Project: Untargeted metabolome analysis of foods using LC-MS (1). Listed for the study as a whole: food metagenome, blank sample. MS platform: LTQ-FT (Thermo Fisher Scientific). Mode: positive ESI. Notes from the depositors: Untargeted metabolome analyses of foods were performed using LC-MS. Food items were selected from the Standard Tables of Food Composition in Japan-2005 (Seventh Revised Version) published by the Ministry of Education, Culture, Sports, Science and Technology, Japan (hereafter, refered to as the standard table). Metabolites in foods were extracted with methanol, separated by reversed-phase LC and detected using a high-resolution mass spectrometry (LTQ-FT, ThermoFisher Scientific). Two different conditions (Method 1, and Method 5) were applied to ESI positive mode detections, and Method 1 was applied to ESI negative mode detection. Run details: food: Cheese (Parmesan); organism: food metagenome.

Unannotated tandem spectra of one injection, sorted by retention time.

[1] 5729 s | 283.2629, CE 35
143.088	3
157.077	3
171.039	7
185.047	8
199.048	10
213.081	7
227.154	5
241.235	2
247.281	21
265.192	100

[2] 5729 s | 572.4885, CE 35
299.221	21
300.258	3
327.261	60
328.283	10
355.320	12
356.285	3
383.373	28
384.414	7
411.387	16
412.375	4
439.408	100
440.420	25

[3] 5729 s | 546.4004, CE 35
335.110	3
403.177	4
529.348	100

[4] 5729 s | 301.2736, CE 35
249.215	100
274.254	22
285.311	23
286.788	39

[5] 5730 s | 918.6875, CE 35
293.118	15
475.344	24
491.175	38
577.385	100
593.661	47
641.441	52
901.663	69

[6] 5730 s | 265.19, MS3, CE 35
94.911	3
123.061	2
135.029	3
149.060	4
151.150	2
163.081	5
165.016	4
177.231	5
191.124	4
247.202	100

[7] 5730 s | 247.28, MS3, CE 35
94.997	62
96.931	13
109.025	21
121.144	44
135.083	34
137.138	19
149.135	77
151.047	29
163.043	100
165.195	30
177.073	71
191.092	71
205.062	43
219.405	14

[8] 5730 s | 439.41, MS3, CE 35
127.183	7
154.948	94
159.085	16
175.082	14
183.295	5
192.870	12
210.906	100
229.130	13
239.256	85

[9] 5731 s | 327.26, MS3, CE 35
94.973	8
98.944	22
137.072	7
155.032	100

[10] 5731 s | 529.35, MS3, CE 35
209.042	12
220.948	4
235.137	6
247.238	13
253.044	5
278.958	4
291.268	46
315.228	9
317.361	10
335.188	51
359.234	8
403.188	100
441.407	10
485.327	18

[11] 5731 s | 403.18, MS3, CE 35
120.858	12
147.045	74
165.142	86
191.241	24
209.078	100
210.986	20
297.571	90
314.877	15
359.403	28

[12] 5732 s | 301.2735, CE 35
129.163	12
239.287	23
272.871	4
278.267	19
283.207	100

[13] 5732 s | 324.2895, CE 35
268.185	100
283.181	4

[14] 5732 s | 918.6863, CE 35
475.055	54
489.477	53
551.787	34
568.938	36
576.522	74
577.837	78
595.050	33
655.692	43
657.776	29
818.984	32
858.242	41
869.250	44
901.115	100
901.769	96

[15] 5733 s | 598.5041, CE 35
299.231	65
327.234	24
353.314	5
355.359	27
381.324	23
383.385	7
409.414	27
411.429	11
437.431	67
465.406	100
579.624	4
580.527	5
581.422	31

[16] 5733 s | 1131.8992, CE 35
349.289	100
569.031	13
803.514	14

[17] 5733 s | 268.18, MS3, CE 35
212.150	100

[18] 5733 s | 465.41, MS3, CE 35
183.026	46
191.200	30
200.799	41
219.466	73
240.744	28
247.282	100
265.318	93

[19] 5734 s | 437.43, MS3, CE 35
135.277	32
148.907	23
154.891	50
181.081	10
195.039	9
209.238	41
213.000	21
228.882	26
233.231	20
237.352	24
247.471	30
265.341	100
339.522	20
363.645	17

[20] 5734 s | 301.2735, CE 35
123.078	29
128.905	6
227.008	10
231.252	5
239.242	26
241.297	21
254.198	13
273.008	11
283.178	100

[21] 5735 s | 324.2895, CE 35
184.828	3
212.192	4
268.188	100
283.192	5

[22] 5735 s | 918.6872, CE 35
518.472	11
551.653	13
558.321	15
569.204	8
576.540	82
593.796	18
603.646	13
640.452	13
665.416	26
683.489	9
714.769	11
748.159	7
899.760	33
900.657	100

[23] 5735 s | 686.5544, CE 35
355.418	100
381.342	44
383.453	88
409.355	34
425.500	34
426.436	40
465.509	20
521.631	20
549.678	65
565.833	41
566.639	93
637.115	24
637.789	23
668.035	26

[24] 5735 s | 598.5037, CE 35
299.248	56
327.284	25
353.261	9
355.366	30
381.341	15
383.354	7
409.372	22
411.426	17
437.336	78
465.364	100
579.673	3
581.411	32

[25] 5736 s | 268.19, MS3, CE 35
212.108	100
252.121	6

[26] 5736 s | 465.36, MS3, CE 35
135.184	29
149.324	21
151.056	13
169.153	14
181.184	14
191.262	21
201.151	29
219.336	22
237.266	13
247.224	100
257.311	10
265.370	79
292.963	40
391.389	49

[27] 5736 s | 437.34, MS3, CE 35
147.350	25
163.177	29
164.888	64
229.066	52
247.243	75
251.482	67
263.292	36
265.295	100
285.285	30
314.264	38
381.307	27

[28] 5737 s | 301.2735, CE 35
158.087	20
241.142	7
257.174	6
265.053	36
283.204	100
284.140	18

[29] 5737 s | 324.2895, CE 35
212.148	3
265.316	3
268.232	100
283.031	4

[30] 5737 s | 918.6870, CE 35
401.335	4
463.514	5
520.856	11
576.378	31
602.053	3
639.696	22
738.422	5
817.689	6
840.430	4
844.475	6
846.765	5
880.719	4
900.819	100

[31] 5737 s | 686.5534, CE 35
398.416	28
426.320	20
427.380	33
521.295	56
540.407	22
543.877	26
549.309	97
565.928	30
566.682	100
597.663	25
637.443	55
655.333	22
668.502	20
669.414	19

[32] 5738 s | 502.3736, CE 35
485.252	100

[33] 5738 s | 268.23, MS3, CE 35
179.952	2
212.119	100
213.035	3
252.118	6

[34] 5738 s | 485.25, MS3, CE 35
165.051	8
176.985	5
209.013	8
235.044	2
247.185	2
252.961	4
271.198	7
291.330	39
315.172	5
335.154	7
359.138	100
441.268	3

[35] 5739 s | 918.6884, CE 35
427.054	9
462.051	5
551.832	11
576.492	38
594.031	4
605.822	8
614.745	5
696.249	9
766.821	11
782.380	18
800.285	5
818.480	7
857.956	8
900.488	100

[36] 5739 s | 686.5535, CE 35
301.900	26
355.396	72
409.256	44
421.508	15
426.284	33
521.306	18
523.638	18
538.024	30
546.032	21
549.654	71
565.570	17
566.629	100
637.699	70
668.551	43

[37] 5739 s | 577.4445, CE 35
299.288	4
321.255	13
325.309	5
349.281	49
355.284	3
377.419	18
383.436	14
405.421	31
411.321	4
433.391	14
439.425	62
461.526	100
467.508	3
489.414	4

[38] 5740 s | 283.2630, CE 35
158.103	3
168.114	3
185.092	2
199.136	4
200.073	6
213.262	3
214.136	4
248.166	21
266.218	100

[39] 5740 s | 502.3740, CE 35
359.274	3
485.268	100

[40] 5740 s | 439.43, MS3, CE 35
183.181	76
210.858	100
372.285	28

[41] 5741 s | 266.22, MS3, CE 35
123.209	4
138.132	3
150.122	3
152.151	4
163.305	3
164.108	2
178.094	5
182.330	2
191.278	4
248.301	100

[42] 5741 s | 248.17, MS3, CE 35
79.054	20
95.108	100
135.542	22
136.203	35
137.101	45
138.240	19
149.027	36
150.151	73
151.244	53
164.195	48
178.231	51
192.257	22
208.417	24
220.325	25

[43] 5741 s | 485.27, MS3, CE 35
165.064	4
176.971	4
209.106	8
247.121	3
253.073	4
271.107	5
291.270	29
315.419	3
334.948	10
359.242	100
397.202	2

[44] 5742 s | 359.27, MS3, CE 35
133.051	30
146.979	17
165.002	100
167.182	12
192.900	18
209.101	59
221.184	8
253.079	27
265.122	23
271.265	26
321.370	19

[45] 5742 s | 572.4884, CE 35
299.210	18
327.264	57
355.403	12
383.447	31
411.451	14
439.407	100
441.184	3

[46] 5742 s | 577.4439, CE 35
265.118	4
321.078	22
327.299	23
349.300	47
355.338	6
377.280	6
383.404	8
386.688	2
405.271	51
411.281	9
433.435	13
439.457	73
461.447	100
559.656	9

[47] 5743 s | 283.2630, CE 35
153.940	2
157.106	3
184.997	3
185.974	3
196.219	3
200.111	7
213.002	3
214.175	5
228.259	3
248.266	22
266.171	100

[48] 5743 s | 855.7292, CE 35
421.333	18
491.396	32
499.315	35
578.432	24
618.359	28
672.620	32
721.053	31
731.972	21
739.237	50
809.139	50
819.664	35
825.504	18
837.599	100
838.470	39

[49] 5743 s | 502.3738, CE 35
359.254	4
485.235	100

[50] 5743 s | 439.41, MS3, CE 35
126.873	15
137.101	25
154.992	95
183.098	26
185.087	4
193.206	12
195.944	4
210.935	100
229.169	21
239.141	10
267.528	12
295.305	4

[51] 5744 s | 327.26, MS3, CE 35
95.034	15
98.933	24
127.167	4
137.108	27
155.048	100

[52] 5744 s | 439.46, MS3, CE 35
137.061	27
150.987	32
155.293	96
182.872	62
211.210	100

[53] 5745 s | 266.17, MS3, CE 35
120.986	2
136.111	4
150.080	4
152.024	3
164.070	4
166.110	3
167.881	3
192.249	4
206.829	2
248.362	100

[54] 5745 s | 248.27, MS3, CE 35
82.067	32
135.686	34
136.336	85
137.542	59
138.293	42
141.505	58
149.223	100
149.907	74
163.313	48
164.252	36
192.268	34
205.192	25

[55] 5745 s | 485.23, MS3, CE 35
165.059	11
167.040	3
176.951	3
209.022	3
221.007	3
247.251	2
271.100	4
291.201	36
315.007	3
335.012	7
359.152	100
379.105	2
397.024	2
441.319	3

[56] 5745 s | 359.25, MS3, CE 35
120.976	38
132.960	29
163.072	51
164.919	71
209.223	100
252.305	32
271.317	10
315.076	14

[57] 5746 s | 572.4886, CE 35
299.295	19
327.257	56
355.354	12
383.396	25
411.438	17
439.404	100
441.398	6

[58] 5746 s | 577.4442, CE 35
299.210	6
321.252	13
325.310	10
327.385	11
349.321	46
377.437	10
383.423	15
405.342	41
411.499	11
433.391	11
439.398	50
461.352	100
558.551	4
559.587	14

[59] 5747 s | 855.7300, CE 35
442.341	48
468.291	17
510.351	28
567.625	91
580.145	16
692.082	25
694.881	41
809.319	100
817.407	16
819.561	16
837.632	17
838.389	78

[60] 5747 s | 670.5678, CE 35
355.337	26
397.454	42
411.487	2
425.459	46
465.468	3
537.532	28
565.620	100
626.941	2
652.442	10
653.060	34

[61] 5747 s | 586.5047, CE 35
238.998	49
327.283	97
355.398	39
383.440	58
411.467	90
425.751	53
436.483	61
439.318	93
470.127	30
480.583	30
481.936	31
485.207	53
511.285	30
568.662	100

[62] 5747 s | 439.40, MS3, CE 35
127.099	18
136.893	13
154.942	87
182.863	50
193.081	16
211.034	100
221.173	7
239.085	33
257.130	3

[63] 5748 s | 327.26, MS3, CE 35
95.061	3
137.057	31
155.013	100

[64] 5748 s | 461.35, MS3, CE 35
340.194	100

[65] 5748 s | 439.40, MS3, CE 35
154.646	60
211.156	100

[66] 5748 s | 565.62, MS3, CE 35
203.028	6
245.245	10
253.392	12
263.413	12
271.170	22
281.260	100
403.384	36

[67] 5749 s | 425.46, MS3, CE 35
175.333	26
179.163	76
203.512	22
245.133	57
253.350	45
263.390	20
281.350	71
327.133	100
407.686	44

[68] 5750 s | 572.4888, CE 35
299.343	19
327.284	65
355.339	13
383.446	33
411.407	17
439.478	100
441.309	4

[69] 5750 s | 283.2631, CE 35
156.965	3
170.985	4
185.071	6
199.094	9
213.092	8
227.111	7
241.153	2
247.231	22
265.235	100

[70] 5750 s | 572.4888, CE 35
299.220	21
327.310	68
328.405	10
355.357	14
356.364	2
383.361	35
384.451	6
411.393	13
412.386	3
439.411	100
440.450	26
441.359	2
467.495	2

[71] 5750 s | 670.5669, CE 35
355.420	19
383.348	12
397.333	22
411.313	3
425.356	23
537.544	25
565.524	100
652.692	38
653.340	24

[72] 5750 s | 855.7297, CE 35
405.483	50
450.487	35
467.132	45
494.486	35
590.812	92
591.478	28
608.912	71
711.288	16
774.404	23
809.111	100
837.644	53
838.572	51

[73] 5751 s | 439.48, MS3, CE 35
150.732	9
154.953	100
182.906	32
193.171	11
211.195	89
238.879	7
267.422	13

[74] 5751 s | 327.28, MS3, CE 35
98.948	19
137.053	8
155.010	100
157.007	3
229.083	2

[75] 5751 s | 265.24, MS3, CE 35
94.987	3
110.958	2
123.103	2
137.030	4
149.105	7
151.091	5
165.053	2
177.160	5
191.195	3
247.206	100

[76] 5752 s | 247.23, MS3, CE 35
81.060	22
109.064	13
120.923	21
122.968	52
135.100	59
137.113	10
149.143	81
151.124	27
163.120	100
165.204	21
177.185	88
191.144	63
205.028	17
219.338	10

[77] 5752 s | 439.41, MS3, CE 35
126.573	5
137.558	5
151.297	16
155.011	100
183.347	26
210.851	63
228.989	9
239.239	17
267.298	7
313.194	21
359.629	8
367.685	7

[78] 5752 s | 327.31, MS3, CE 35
95.057	3
98.783	9
107.063	3
136.901	4
155.010	100
157.258	2
173.136	2

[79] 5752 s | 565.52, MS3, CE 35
161.301	9
175.210	29
179.117	15
181.228	10
203.034	20
210.677	8
217.302	16
234.993	5
245.377	100
253.082	56
263.163	31
263.806	17
271.205	15
281.180	87

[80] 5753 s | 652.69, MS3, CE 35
435.482	100
482.626	75
634.637	56

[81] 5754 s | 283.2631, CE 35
157.017	4
171.088	5
185.083	8
199.062	10
213.134	11
227.158	6
241.133	2
247.261	18
265.172	100

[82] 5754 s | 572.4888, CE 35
299.206	19
300.261	4
327.280	64
328.390	13
355.313	10
356.324	2
383.359	30
384.453	8
411.361	15
412.390	5
439.409	100
440.451	29

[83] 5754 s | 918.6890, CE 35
356.834	17
473.555	10
551.272	34
552.545	12
576.768	49
577.670	11
594.266	17
667.585	39
778.929	10
798.727	12
819.330	12
887.796	13
900.857	100
901.648	75

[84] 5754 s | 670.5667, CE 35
355.346	27
383.252	23
397.326	24
411.487	5
425.469	34
465.562	5
477.441	2
537.452	24
549.492	2
565.506	100
652.686	16
653.316	31

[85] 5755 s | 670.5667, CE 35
356.304	14
383.384	13
384.441	18
397.281	19
398.415	29
399.328	14
425.484	12
426.369	18
538.428	26
566.472	100
567.529	35
653.475	33
654.251	85
655.278	90

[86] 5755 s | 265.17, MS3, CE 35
81.023	3
95.065	3
96.981	2
108.899	5
122.922	2
135.097	6
151.128	2
163.153	6
165.135	2
167.112	3
177.153	7
191.142	3
247.208	100

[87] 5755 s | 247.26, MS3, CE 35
83.085	21
95.029	36
106.826	48
123.120	38
135.043	37
137.133	25
148.908	46
150.977	10
163.104	74
165.281	11
177.056	54
191.159	100
205.216	43
219.271	27

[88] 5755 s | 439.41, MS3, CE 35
127.067	6
137.257	10
155.069	93
165.033	4
169.049	5
183.058	18
184.043	6
196.760	10
210.981	100
212.881	5
229.295	11
239.013	44

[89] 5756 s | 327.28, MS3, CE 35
95.077	9
98.964	21
154.935	100

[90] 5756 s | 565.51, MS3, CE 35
167.003	12
175.145	22
181.217	20
192.962	17
203.060	8
211.140	12
217.246	7
235.245	56
245.331	7
253.317	41
263.280	56
281.295	100
299.174	22
355.374	8

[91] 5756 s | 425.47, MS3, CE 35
153.191	10
165.096	10
168.771	18
179.004	7
183.143	17
189.259	18
197.160	19
217.135	9
233.266	15
245.340	18
253.074	19
281.143	100
327.427	6
